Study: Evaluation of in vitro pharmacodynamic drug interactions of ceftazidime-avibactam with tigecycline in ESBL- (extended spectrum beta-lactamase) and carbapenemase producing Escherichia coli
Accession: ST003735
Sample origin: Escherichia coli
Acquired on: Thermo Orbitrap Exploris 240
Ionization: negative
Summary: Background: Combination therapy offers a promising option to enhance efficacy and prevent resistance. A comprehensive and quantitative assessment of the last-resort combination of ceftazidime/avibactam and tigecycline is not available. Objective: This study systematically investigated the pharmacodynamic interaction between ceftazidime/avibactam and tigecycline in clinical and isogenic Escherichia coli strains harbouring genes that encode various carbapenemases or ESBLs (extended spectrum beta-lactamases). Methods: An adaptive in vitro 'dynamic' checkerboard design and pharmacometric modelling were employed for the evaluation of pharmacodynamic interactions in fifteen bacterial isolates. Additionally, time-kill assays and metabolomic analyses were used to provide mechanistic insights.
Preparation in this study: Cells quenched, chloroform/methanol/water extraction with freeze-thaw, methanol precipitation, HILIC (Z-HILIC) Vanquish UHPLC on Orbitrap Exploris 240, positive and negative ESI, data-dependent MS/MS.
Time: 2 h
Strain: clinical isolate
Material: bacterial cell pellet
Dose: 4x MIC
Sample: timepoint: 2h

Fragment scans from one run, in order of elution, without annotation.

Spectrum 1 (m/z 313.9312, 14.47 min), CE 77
tall [40-100%]: 61.9884
medium [10-40%]: 271.5088,173.2111,148.2476,84.6085,84.4662,73.4586,64.3141,62.0546

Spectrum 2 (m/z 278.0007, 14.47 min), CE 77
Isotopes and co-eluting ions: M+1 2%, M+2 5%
tall [40-100%]: 166.1560,146.2945,112.4573,61.9884,61.3046,52.4232

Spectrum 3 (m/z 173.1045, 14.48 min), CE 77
tall [40-100%]: 154.9476
medium [10-40%]: 131.0827,76.9702

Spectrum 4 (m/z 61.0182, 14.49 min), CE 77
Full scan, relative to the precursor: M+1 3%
tall [40-100%]: 61.0182

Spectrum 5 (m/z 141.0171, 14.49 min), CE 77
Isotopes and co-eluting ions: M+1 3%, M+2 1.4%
tall [40-100%]: 59.0139

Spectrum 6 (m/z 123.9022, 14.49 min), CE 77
tall [40-100%]: 123.9023
medium [10-40%]: 68.6508
short [0-10%]: 96.5280,95.3250,79.5537,61.3629,52.1161

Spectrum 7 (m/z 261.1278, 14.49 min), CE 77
tall [40-100%]: 179.1253,136.1000
medium [10-40%]: 158.9658,72.9760

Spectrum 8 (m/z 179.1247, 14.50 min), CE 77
tall [40-100%]: 136.0996
short [0-10%]: 179.1253,42.0180

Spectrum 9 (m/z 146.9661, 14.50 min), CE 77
tall [40-100%]: 61.9885
short [0-10%]: 45.9936

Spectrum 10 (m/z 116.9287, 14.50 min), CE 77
tall [40-100%]: 116.9288
medium [10-40%]: 99.9259,73.0298
short [0-10%]: 93.0676

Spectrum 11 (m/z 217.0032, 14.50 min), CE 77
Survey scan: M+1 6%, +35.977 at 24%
tall [40-100%]: 59.0139
medium [10-40%]: 174.9926
short [0-10%]: 217.0035,146.0048,76.9292

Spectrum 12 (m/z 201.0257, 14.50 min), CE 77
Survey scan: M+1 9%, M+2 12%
tall [40-100%]: 59.0140
short [0-10%]: 147.3141,101.4471,69.0166,46.8117
